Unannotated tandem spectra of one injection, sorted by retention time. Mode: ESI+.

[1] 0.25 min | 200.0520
111.015	978
128.947	812
156.051	999
168.004	958
172.046	770
184.048	895
197.954	812
198.058	832
198.086	645

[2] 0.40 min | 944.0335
166.085	741
220.057	660
308.260	693
310.178	580
431.441	886
487.146	660
578.428	934
612.014	596
652.810	999
656.777	709
711.358	612
758.547	596
763.922	693
824.021	628

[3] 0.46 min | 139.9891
78.001	102
93.046	734
98.983	673
114.979	734
128.026	836
134.969	122
138.075	734
139.990	999

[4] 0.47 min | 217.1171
94.997	716
128.983	533
142.960	633
150.882	416
159.116	316
176.136	782
176.966	466
198.854	999
202.117	549
215.018	849

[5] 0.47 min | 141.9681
98.062	372
98.959	999
103.957	500
105.989	414
108.964	351
113.966	521
123.053	478
127.078	436
140.053	298

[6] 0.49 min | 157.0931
98.064	689
100.936	654
103.066	809
110.072	671
116.976	689
117.895	809
117.961	844
132.079	982
135.949	827
141.056	706
143.944	999
144.047	620
152.131	861
153.023	671

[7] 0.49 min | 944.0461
183.061	559
199.095	859
407.464	859
421.055	639
483.117	699
545.934	799
552.991	559
582.818	739
656.551	719
682.301	659
706.832	879
713.162	999
851.821	699
879.877	859

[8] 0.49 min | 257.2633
103.075	809
131.107	603
131.972	539
167.916	666
183.910	666
207.040	634
213.922	428
215.152	682
225.004	746
229.959	729
237.227	999
240.154	523
240.947	571
253.042	777

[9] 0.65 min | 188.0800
101.962	519
105.940	573
115.054	573
118.072	506
121.978	479
128.949	493
143.074	999
144.979	479
145.930	559
146.062	706
160.113	613
163.938	599
169.122	626
177.021	719

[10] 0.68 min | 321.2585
136.948	586
188.872	782
210.986	521
224.053	999
244.228	804
258.960	543
261.187	869
280.174	282
281.027	782
303.169	891

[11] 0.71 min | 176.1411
100.076	507
112.009	840
115.047	811
129.061	550
135.941	709
137.986	536
151.018	680
156.964	521
157.973	507
158.002	666
158.124	941
158.965	999
159.070	652
159.965	492

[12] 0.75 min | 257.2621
113.959	514
136.129	614
153.091	727
162.907	371
183.922	457
199.100	428
204.980	314
211.070	713
213.999	999

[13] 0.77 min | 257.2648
122.028	96
138.887	96
159.137	653
195.119	865
195.920	500
199.086	903
232.111	999
239.155	519
240.153	903
247.820	884

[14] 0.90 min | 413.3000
190.848	638
249.171	829
328.903	999
349.131	871
387.277	701
396.276	786
405.311	765
408.140	808

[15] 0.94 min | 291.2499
95.085	243
102.098	326
160.132	999
161.065	281
162.120	94
179.075	193
179.987	309
231.172	248
240.951	232
251.009	138
251.034	177
273.216	552
289.088	248
289.207	248

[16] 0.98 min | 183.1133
97.971	270
102.972	146
112.114	143
113.967	251
119.050	121
141.960	999
142.965	312
143.965	137
148.976	127
156.132	137
159.969	624
160.990	134
167.075	153
181.124	172

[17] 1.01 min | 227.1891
97.987	741
113.968	999
116.954	644
127.113	709
143.961	919
144.902	967
158.049	725
162.912	790
165.065	644
172.060	644
182.963	790
186.956	741
189.123	870
200.143	854

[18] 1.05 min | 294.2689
92.024	185
142.125	173
160.134	999
161.139	417
169.015	202
193.176	139
218.897	219
243.932	287
253.037	164
254.953	181
256.907	160
273.871	143
275.226	143
291.890	152

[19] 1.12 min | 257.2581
105.018	709
135.119	805
139.115	741
145.116	709
163.148	532
184.928	934
185.928	709
192.952	580
201.178	725
206.153	999
214.221	676
221.961	757
228.967	467
239.149	709

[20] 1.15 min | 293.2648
93.951	116
130.978	193
135.923	63
142.120	193
160.134	999
160.166	145
161.137	217
212.904	212
229.048	203
250.988	174
252.997	159
263.003	208
273.190	193
273.227	159

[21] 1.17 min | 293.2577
98.066	149
140.108	182
141.109	117
142.123	138
143.126	122
160.135	999
160.176	125
161.142	269
177.024	141
220.942	144
262.954	144
269.914	125
273.217	418
291.228	130

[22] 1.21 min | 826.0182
125.098	590
447.051	726
601.267	590
602.854	439
622.991	575
731.496	999
739.867	575
760.122	605
767.772	469
769.095	454
769.167	545
787.101	590
798.052	500
824.005	500

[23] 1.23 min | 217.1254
141.857	584
154.993	645
159.969	415
170.979	338
177.933	737
186.927	276
188.055	215
190.843	353
193.951	568
199.963	661
201.110	860
215.058	999
215.090	630
215.180	399

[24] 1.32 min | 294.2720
100.931	142
156.077	172
156.988	160
160.060	145
160.134	999
160.823	56
161.146	127
225.875	80
249.118	104
274.217	74
276.885	127
278.896	86
279.191	86
292.186	95

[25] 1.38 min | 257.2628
103.078	597
121.113	540
135.118	873
149.136	540
176.973	402
178.166	413
183.944	436
195.116	482
216.202	448
219.029	666
219.073	574
237.229	425
239.154	999
255.133	528

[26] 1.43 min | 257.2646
123.965	556
149.060	379
151.091	481
160.140	531
168.113	303
169.989	556
195.964	658
196.938	392
202.118	696
215.062	556
218.984	607
229.179	544
239.152	999
241.004	228

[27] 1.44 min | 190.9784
107.139	532
110.010	543
116.934	565
125.989	576
133.957	434
149.948	337
157.103	456
157.959	478
164.985	402
167.978	999
169.976	565
170.173	337
179.014	695
179.043	478

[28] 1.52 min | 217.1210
117.956	957
146.003	583
154.990	999
160.952	916
168.032	208
174.993	957
176.933	916
198.168	729
198.948	770
199.099	687
200.974	916
201.965	853
213.891	729

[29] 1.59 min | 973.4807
109.908	354
135.005	375
147.916	62
173.074	468
722.677	354
739.879	759
775.112	406
870.292	354
874.777	177
882.007	198
882.119	323
902.883	323
943.991	999
956.664	406

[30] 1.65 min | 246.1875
136.949	109
157.926	945
183.102	727
200.818	945
207.066	582
217.068	654
229.025	745
239.039	908
244.170	999

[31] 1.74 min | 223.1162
97.968	788
112.953	250
130.998	711
139.960	269
141.958	999
152.980	615
183.099	461
183.962	769
189.139	749
193.000	615
204.068	692
207.132	788
207.986	365
209.078	404

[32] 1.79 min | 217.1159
109.033	982
114.967	606
143.995	540
144.083	999
147.002	900
147.026	688
150.915	786
159.116	507
174.990	688
176.933	376
198.959	491

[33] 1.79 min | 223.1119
111.121	823
136.040	514
137.964	676
141.956	999
143.959	558
174.990	632
180.067	779
182.982	646
183.161	544
183.978	602
190.999	529
195.121	588
205.073	779
221.082	676

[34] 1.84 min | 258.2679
115.061	553
136.124	553
177.954	492
207.993	507
215.141	999
256.142	630

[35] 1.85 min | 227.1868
99.994	376
100.933	304
114.959	333
142.092	376
145.929	282
149.019	405
157.987	319
163.941	261
185.984	789
186.968	253
192.866	362
208.056	297
225.111	999
227.184	434

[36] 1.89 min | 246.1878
101.953	561
113.939	701
165.093	613
169.087	894
171.124	771
171.982	753
176.000	543
179.006	386
187.101	999
193.009	701
204.931	666
205.926	596

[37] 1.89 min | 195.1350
100.903	880
100.991	999
152.948	523
159.929	119
166.043	833
193.081	476

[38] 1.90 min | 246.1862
146.962	697
147.080	659
154.072	735
171.122	999
180.009	753
187.093	848
189.137	848
191.178	659
201.154	999
203.964	810
204.931	810
207.027	810
210.974	923
244.221	829

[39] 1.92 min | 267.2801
121.940	929
188.036	581
203.913	859
207.013	813
209.189	999
209.984	836
221.906	906
240.035	744
244.968	697
248.098	790
249.152	720
260.183	139
265.136	697
265.172	813

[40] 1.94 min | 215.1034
128.950	677
132.939	711
133.923	643
144.084	745
147.044	898
167.982	898
171.018	999
174.990	745
175.154	711
213.168	864

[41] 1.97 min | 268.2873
142.982	777
163.079	777
175.918	407
176.933	573
207.124	611
225.039	814
229.153	869
232.927	388
235.958	999
247.021	703
249.074	777
251.151	777
252.148	666

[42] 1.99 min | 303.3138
94.044	443
113.057	463
122.036	711
139.062	402
167.940	525
198.996	402
212.996	505
242.092	453
244.996	762
260.048	515
260.986	422
268.083	474
273.111	999
301.210	412

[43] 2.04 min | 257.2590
131.980	710
137.133	666
137.966	724
147.080	565
185.938	623
193.048	608
205.906	594
206.169	710
223.099	623
225.110	362
226.938	999
236.940	319
238.222	637
239.145	666

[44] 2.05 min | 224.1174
113.962	767
126.960	589
140.906	678
141.960	838
142.963	678
143.974	856
144.995	838
148.013	838
159.971	928
182.989	714
184.916	553
205.079	821
208.938	589
224.114	999

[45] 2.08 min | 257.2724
170.999	423
175.003	391
177.985	402
184.859	565
199.004	521
209.007	510
211.131	554
214.013	576
217.964	500
221.118	456
223.049	999
240.130	500
241.161	413
244.087	608

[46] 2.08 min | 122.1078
93.059	764
102.034	823
106.062	882
106.113	999
113.962	764

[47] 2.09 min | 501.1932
136.075	999
137.059	823
276.154	666
286.169	725
291.084	823
304.992	999
321.868	744
326.903	725
373.131	764
397.965	940
401.047	960
424.475	784
450.505	666
462.549	823

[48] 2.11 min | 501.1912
137.063	999
167.067	768
167.116	672
205.971	634
245.803	903
268.982	980
294.984	730
300.895	576
355.262	980
360.895	884
383.328	845
400.816	807
442.315	884
449.129	884

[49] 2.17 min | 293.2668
124.113	306
142.125	459
145.050	321
160.133	999
166.091	328
185.081	321
198.877	306
207.975	423
213.007	314
221.876	408
222.953	350
251.079	452
274.216	328
291.216	387

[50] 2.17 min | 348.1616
91.050	205
103.905	234
107.011	196
110.036	244
123.043	220
125.066	191
153.059	339
156.039	225
170.058	301
185.082	999
186.088	272
239.070	244
268.066	234
305.965	244

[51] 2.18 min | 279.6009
141.987	716
150.971	671
151.982	641
165.922	522
171.001	835
192.087	671
219.013	597
219.072	701
221.059	701
245.216	760
259.070	701
268.066	999
273.024	597
278.054	879

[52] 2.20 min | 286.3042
100.865	764
121.101	705
131.003	823
147.111	882
200.945	784
210.064	999
234.984	901
236.010	823
247.027	627
248.038	548
255.091	568
266.274	608
267.054	764
281.766	470

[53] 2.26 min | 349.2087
125.064	311
140.952	147
141.064	182
143.958	165
153.054	156
154.063	341
170.058	165
185.081	999
240.240	147
248.056	135
302.024	165
310.931	147
331.248	138
347.177	159

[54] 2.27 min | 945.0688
164.076	785
360.150	732
459.050	642
501.158	928
502.163	607
694.126	678
732.363	803
782.980	642
801.383	642
803.034	732
807.466	642
853.025	999
896.405	981
902.916	642

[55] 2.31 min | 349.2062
94.050	189
112.014	167
125.060	201
154.064	236
154.099	176
185.081	999
186.086	180
230.105	167
265.044	219
268.068	193
275.105	227
275.201	189
307.167	214
313.268	219

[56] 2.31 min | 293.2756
100.087	271
125.021	197
140.110	284
160.131	900
161.130	284
173.047	234
193.994	197
231.156	333
239.097	210
268.890	210
273.219	999
279.133	191
291.053	314
291.161	185

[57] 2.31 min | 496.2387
153.057	494
170.063	472
182.908	527
183.805	746
185.078	999
197.088	505
210.093	494
227.094	648
243.120	483
282.116	494
327.946	538
369.162	527
379.084	483
437.165	461

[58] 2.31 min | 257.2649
101.973	768
105.072	710
125.066	739
137.058	710
149.138	999
165.092	652
167.030	623
169.993	724
173.152	666
183.102	608
183.994	637
195.182	623
221.082	637
221.186	652

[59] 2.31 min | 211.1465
108.117	160
151.041	236
170.988	330
177.054	424
193.105	386
195.109	509
209.041	320
209.078	999
209.113	377

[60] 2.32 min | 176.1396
106.993	280
128.954	779
130.123	899
135.938	979
137.891	819
140.997	959
158.116	899
158.961	999
159.943	639
161.047	939
173.081	979

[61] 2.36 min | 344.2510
112.991	557
135.081	786
145.102	868
160.094	622
163.071	540
185.061	573
208.994	606
212.092	704
216.063	802
286.855	688
305.923	557
311.130	606
327.092	557
327.203	999

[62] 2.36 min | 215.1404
116.137	721
125.982	795
143.995	777
158.111	925
170.133	795
174.987	610
179.077	999
181.080	832
184.007	684
192.994	684
198.081	629

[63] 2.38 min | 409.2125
143.086	897
285.172	673
290.038	856
290.163	550
320.062	510
322.212	714
334.045	530
337.136	795
341.244	693
343.184	999
347.124	816
378.739	836
393.217	938
407.048	714

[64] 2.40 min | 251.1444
115.965	622
133.067	810
151.119	735
193.085	584
197.095	735
205.836	999
215.070	810
227.959	716
228.913	735
229.057	829
233.007	697
237.125	942
249.048	829
249.141	924

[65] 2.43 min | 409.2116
99.983	650
116.967	619
160.060	793
165.017	745
280.963	634
288.075	650
295.998	729
310.116	857
323.226	841
346.949	650
356.423	825
368.106	745
389.210	650
401.698	999

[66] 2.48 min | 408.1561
125.033	874
181.054	624
187.071	767
223.998	821
242.036	821
244.121	838
250.070	856
268.086	856
276.143	767
299.994	767
347.096	856
374.454	981
404.873	999
406.231	821

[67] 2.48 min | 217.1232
97.064	189
113.968	999
154.050	741
156.928	844
169.921	724
177.010	551
181.164	809
188.156	775
197.122	551

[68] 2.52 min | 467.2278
119.091	734
120.911	755
194.030	999
231.004	857
273.131	734
311.161	857
318.806	897
323.230	897
359.107	836
383.102	959
387.927	795
407.195	877
415.225	918
428.177	897

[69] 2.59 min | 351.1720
94.980	956
116.102	808
201.864	808
229.021	871
230.988	850
245.053	574
252.920	659
270.199	956
290.230	723
301.110	999
304.128	956
321.151	893
325.100	808
333.044	978

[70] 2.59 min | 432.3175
127.984	200
146.978	250
149.996	190
151.039	225
167.079	205
177.112	200
219.068	205
228.082	260
249.068	220
319.388	295
343.031	205
415.254	999
416.259	210
430.257	185

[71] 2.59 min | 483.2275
137.056	785
148.977	821
168.907	713
222.070	785
250.081	946
277.031	999
292.145	981
300.099	856
315.125	678
320.125	678
344.957	696
375.988	785
451.176	874
473.243	856

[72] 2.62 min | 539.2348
207.111	612
211.056	487
240.955	575
243.926	500
283.145	487
359.121	674
371.097	612
409.672	587
480.490	999
495.820	500
498.491	487
507.496	836
507.564	637
524.522	562

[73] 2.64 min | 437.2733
233.959	430
237.089	553
273.049	600
306.994	999
312.978	507
335.088	661
347.112	707
348.139	553
354.360	446
403.222	507
413.151	569
416.965	461
418.067	584
418.108	584

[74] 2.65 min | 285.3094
108.053	380
111.083	327
136.998	248
161.100	336
177.051	371
189.144	300
211.099	336
247.297	389
248.133	327
255.996	318
265.140	265
267.153	274
283.153	999
283.185	283

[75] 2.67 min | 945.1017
234.096	682
291.106	713
460.514	713
482.168	999
498.123	666
569.762	761
646.197	809
764.833	967
804.916	697
813.065	634
822.214	713
831.976	777
879.256	618
880.046	761

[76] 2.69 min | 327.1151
163.038	410
172.007	482
175.038	794
183.098	500
205.052	366
224.211	375
236.042	419
263.907	401
273.114	437
277.161	455
281.120	437
285.280	999
322.926	526
325.171	375

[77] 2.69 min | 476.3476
81.029	280
104.017	413
105.032	300
113.966	300
131.073	426
133.085	313
272.145	326
286.177	326
293.995	420
297.135	266
309.187	280
364.199	300
459.284	999
461.295	266

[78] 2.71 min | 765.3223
107.056	706
175.037	792
222.902	775
312.039	706
321.101	758
326.810	706
373.039	706
523.056	689
532.252	792
570.997	792
575.977	999
601.213	723
687.833	861
762.260	775

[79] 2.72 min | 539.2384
163.076	795
203.851	999
234.120	677
284.960	694
293.115	914
295.118	660
297.070	897
309.128	778
335.023	948
337.124	812
402.108	677
426.125	830
498.496	795
509.997	677

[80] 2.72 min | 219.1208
103.958	161
113.962	184
147.041	226
150.060	120
154.091	184
173.050	189
187.075	207
189.086	244
193.996	157
194.942	129
203.042	230
205.990	193
217.105	999
217.143	442

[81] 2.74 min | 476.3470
107.952	207
163.048	215
177.116	203
210.008	180
211.099	180
241.104	156
249.119	160
279.140	191
310.205	164
399.141	160
414.267	180
432.127	172
459.280	999
460.291	191

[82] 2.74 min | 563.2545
221.076	582
265.134	626
295.091	537
307.179	641
321.134	686
357.186	895
365.165	537
471.342	656
477.100	999
486.433	656
521.116	611
527.156	551
535.071	805
561.170	582

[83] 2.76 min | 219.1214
114.961	482
128.988	385
130.078	421
146.073	433
155.059	686
157.068	542
157.811	482
158.071	999
174.077	385
185.118	638
187.079	578
190.089	446
203.071	409
217.103	770

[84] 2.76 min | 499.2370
201.128	981
207.104	796
215.093	888
235.083	777
255.135	999
262.974	814
267.164	777
272.970	777
279.036	740
304.712	759
320.107	999
345.080	796
406.016	888
484.978	740

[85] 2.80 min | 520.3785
160.056	473
162.067	548
174.059	515
177.113	558
189.088	999
218.930	462
219.102	849
238.876	462
373.809	634
386.237	494
395.473	569
489.480	515
503.301	580
517.276	580

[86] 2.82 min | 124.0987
76.893	313
104.011	206
106.067	372
107.009	460
107.073	362
108.090	255
109.028	519
122.098	999

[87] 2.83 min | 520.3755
104.050	215
155.908	219
219.125	228
220.098	232
357.149	287
377.342	240
421.056	232
469.164	219
498.502	211
503.303	999
504.327	223
507.517	219
508.001	207
508.512	228

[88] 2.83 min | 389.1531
149.025	681
150.034	999
163.079	590
229.001	530
236.122	772
252.226	696
260.878	621
266.081	908
329.135	515
339.189	560
345.129	515
346.087	787
349.055	530
370.233	605

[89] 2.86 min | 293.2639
158.119	293
160.134	999
161.141	384
162.909	280
176.150	321
177.158	335
181.045	363
190.134	314
193.139	307
205.977	307
244.033	412
275.151	286
291.127	363
291.232	377

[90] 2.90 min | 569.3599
126.003	796
174.059	777
192.078	814
255.018	925
269.001	962
271.100	814
274.057	907
308.996	759
358.388	777
387.142	833
438.654	944
479.913	888
526.504	999
527.404	814

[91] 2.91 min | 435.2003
152.049	500
152.987	544
164.077	477
167.072	999
181.059	577
221.076	466
225.076	555
249.113	511
257.161	511
280.061	688
291.063	466
417.148	655
427.228	522
432.223	488

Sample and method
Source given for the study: Homo sapiens
Mass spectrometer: maXis
Preparation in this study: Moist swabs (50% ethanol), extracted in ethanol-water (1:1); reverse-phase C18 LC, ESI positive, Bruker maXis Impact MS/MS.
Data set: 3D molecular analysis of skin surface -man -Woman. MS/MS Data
